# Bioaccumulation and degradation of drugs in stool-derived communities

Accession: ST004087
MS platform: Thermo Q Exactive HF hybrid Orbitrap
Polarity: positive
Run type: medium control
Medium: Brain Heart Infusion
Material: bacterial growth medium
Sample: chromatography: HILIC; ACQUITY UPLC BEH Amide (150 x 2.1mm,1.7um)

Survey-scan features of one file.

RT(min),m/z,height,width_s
0.34,464.723,2.5e6,1
0.34,111.092,2.3e6,1
0.34,142.959,2.0e6,2
0.34,286.892,1.8e6,1
0.34,237.911,1.8e6,1
0.34,111.969,1.7e6,2
0.34,72.938,1.6e6,2
0.34,366.798,1.5e6,1
0.34,145.954,1.5e6,3
0.34,133.960,1.3e6,1
0.34,147.977,1.3e6,1
0.34,139.123,1.2e6,1
0.34,291.885,1.1e6,1
0.34,146.947,1.1e6,1
0.34,146.973,1.0e6,1
0.34,146.974,1.0e6,2
0.34,368.794,7.4e5,1
0.34,95.974,7.4e5,3
0.34,130.967,7.0e5,3
0.34,116.107,6.7e5,1
0.34,212.074,5.4e5,2
0.34,114.964,5.3e5,1
0.34,158.998,5.3e5,1
0.34,108.518,4.8e5,10
0.34,112.956,4.8e5,2
0.34,163.991,4.7e5,5
0.34,96.972,4.6e5,3
0.34,118.086,4.5e5,3
0.34,146.969,4.4e5,2
0.34,118.968,4.1e5,1
0.34,72.081,3.9e5,1
0.34,112.967,3.7e5,2
0.34,117.980,3.4e5,1
0.34,115.123,3.1e5,2
0.34,99.011,3.0e5,2
0.34,142.956,2.6e5,2
0.34,364.798,1.7e6,1
0.34,223.988,1.3e6,9
0.34,161.970,1.2e6,2
0.34,128.951,1.1e6,3
0.34,116.972,1.1e6,1
0.34,157.974,1.1e6,2
0.34,136.022,6.6e5,14
0.34,149.060,6.3e5,7
0.34,98.962,5.5e5,4
0.34,114.957,4.5e5,2
0.34,210.059,4.4e5,2
0.34,107.518,4.3e5,6
0.34,199.975,3.7e5,2
0.34,136.062,3.5e5,2
0.34,145.473,3.2e5,2
0.34,118.943,3.1e5,1
0.34,147.012,3.0e5,2
0.34,146.992,2.4e5,2
0.34,82.228,1.9e5,4
0.34,151.112,1.7e5,2
0.35,277.027,1.8e6,2
0.35,180.159,1.6e6,12
0.35,356.984,1.2e6,1
0.35,141.055,1.0e6,2
0.35,456.909,9.8e5,2
0.35,202.996,5.7e5,9
0.35,163.965,5.7e5,2
0.35,433.819,5.4e5,4
0.35,177.980,5.2e5,3
0.35,292.085,4.8e5,2
0.35,158.081,4.4e5,1
0.35,766.401,4.1e5,2
0.35,143.981,3.9e5,4
0.35,400.845,3.2e5,3
0.35,96.962,3.0e5,8
0.35,110.519,2.2e5,8
0.36,708.512,2.5e6,2
0.36,181.988,2.4e6,9
0.36,224.022,2.3e6,2
0.36,342.968,2.2e6,2
0.36,442.893,1.7e6,2
0.36,340.989,5.8e5,2
0.36,222.043,5.6e5,2
0.36,278.069,5.1e5,2
0.36,440.913,4.3e5,2
0.36,160.965,2.8e5,3
0.36,75.609,2.2e5,2
0.36,554.176,1.5e6,2
0.36,391.284,1.4e6,2
0.36,628.195,9.6e5,2
0.36,221.985,8.5e5,2
0.36,241.049,5.4e5,2
0.36,419.316,5.4e5,3
0.36,371.315,5.2e5,2
0.36,111.521,3.6e5,6
0.36,144.993,3.5e5,4
0.36,388.342,3.0e5,2
0.36,165.113,1.9e5,2
0.37,205.990,2.3e6,2
0.37,141.983,2.2e6,11
0.37,389.112,1.7e6,2
0.37,480.158,1.3e6,2
0.37,420.332,1.1e6,2
0.37,463.131,1.0e6,2
0.37,225.054,7.9e5,2
0.37,127.039,7.5e5,2
0.37,297.083,7.3e5,2
0.37,371.101,6.9e5,2
0.37,223.064,5.9e5,2
0.37,368.000,5.5e5,2
0.37,251.047,4.3e5,2
0.37,150.027,3.9e5,2
0.37,245.021,3.2e5,2
0.37,190.978,3.0e5,8
0.37,430.894,2.5e5,2
0.37,572.828,2.5e5,2
0.37,294.207,1.7e5,2
0.38,306.064,2.1e6,2
0.38,91.055,1.3e6,2
0.38,233.011,1.2e6,2
0.38,205.086,1.0e6,2
0.38,142.991,9.9e5,9
0.38,267.172,9.7e5,2
0.38,336.994,9.4e5,2
0.38,399.251,8.8e5,2
0.38,137.000,7.7e5,9
0.38,129.959,7.5e5,9
0.38,380.116,7.4e5,2
0.38,153.055,5.2e5,2
0.38,264.054,4.6e5,2
0.38,125.972,4.6e5,9
0.38,330.170,4.1e5,2
0.38,346.259,3.9e5,3
0.38,537.536,3.8e5,10
0.38,195.993,3.1e5,3
0.38,346.032,2.8e5,2
0.38,140.991,2.8e5,10
0.38,286.238,2.3e5,2
0.38,98.072,2.1e5,2
0.38,363.172,1.9e5,2
0.38,331.002,1.6e6,2
0.38,110.522,1.6e6,7
0.38,152.071,1.4e6,2
0.38,406.353,1.4e6,2
0.38,306.300,9.8e5,2
0.38,98.984,9.3e5,2
0.38,292.285,7.8e5,2
0.38,404.337,6.6e5,2
0.38,421.251,5.2e5,1
0.38,289.274,4.9e5,2
0.38,255.232,3.6e5,2
0.38,110.060,3.5e5,2
0.38,269.211,3.5e5,2
0.38,251.000,2.9e5,2
0.38,315.253,2.8e5,2
0.38,156.991,2.8e5,6
0.38,334.295,2.7e5,2
0.38,253.180,2.6e5,10
0.38,204.992,1.9e5,4
0.39,378.322,1.4e6,2
0.39,338.342,1.2e6,2
0.39,312.326,1.0e6,2
0.39,71.073,9.9e5,2
0.39,226.180,9.5e5,2
0.39,450.379,7.9e5,2
0.39,158.154,7.0e5,9
0.39,71.074,6.9e5,2
0.39,494.405,6.7e5,1
0.39,448.363,6.6e5,2
0.39,283.967,6.6e5,2
0.39,163.075,6.4e5,6
0.39,393.220,6.4e5,2
0.39,422.348,5.8e5,2
0.39,176.071,5.8e5,3
0.39,275.258,5.2e5,2
0.39,336.311,4.9e5,2
0.39,297.242,4.8e5,2
0.39,270.279,4.7e5,3
0.39,277.128,4.4e5,2
0.39,120.026,4.4e5,4
0.39,322.999,3.9e5,2
0.39,202.123,3.4e5,11
0.39,241.180,3.2e5,2
0.39,192.138,2.9e5,9
0.39,253.216,2.8e5,2
0.39,211.169,2.5e5,3
0.39,227.164,2.4e5,2
0.39,242.284,2.3e5,6
0.39,111.985,2.1e5,7
0.40,223.075,2.5e6,1
0.40,332.280,2.4e6,2
0.40,354.337,1.8e6,2
0.40,366.021,1.7e6,2
0.40,277.201,1.6e6,2
0.40,297.290,1.6e6,2
0.40,352.005,1.5e6,2
0.40,206.048,1.4e6,1
0.40,470.924,1.4e6,2
0.40,291.217,1.2e6,2
0.40,325.321,1.2e6,2
0.40,456.909,1.2e6,2
0.40,293.196,1.2e6,2
0.40,64.065,1.2e6,2
0.40,185.154,1.1e6,2
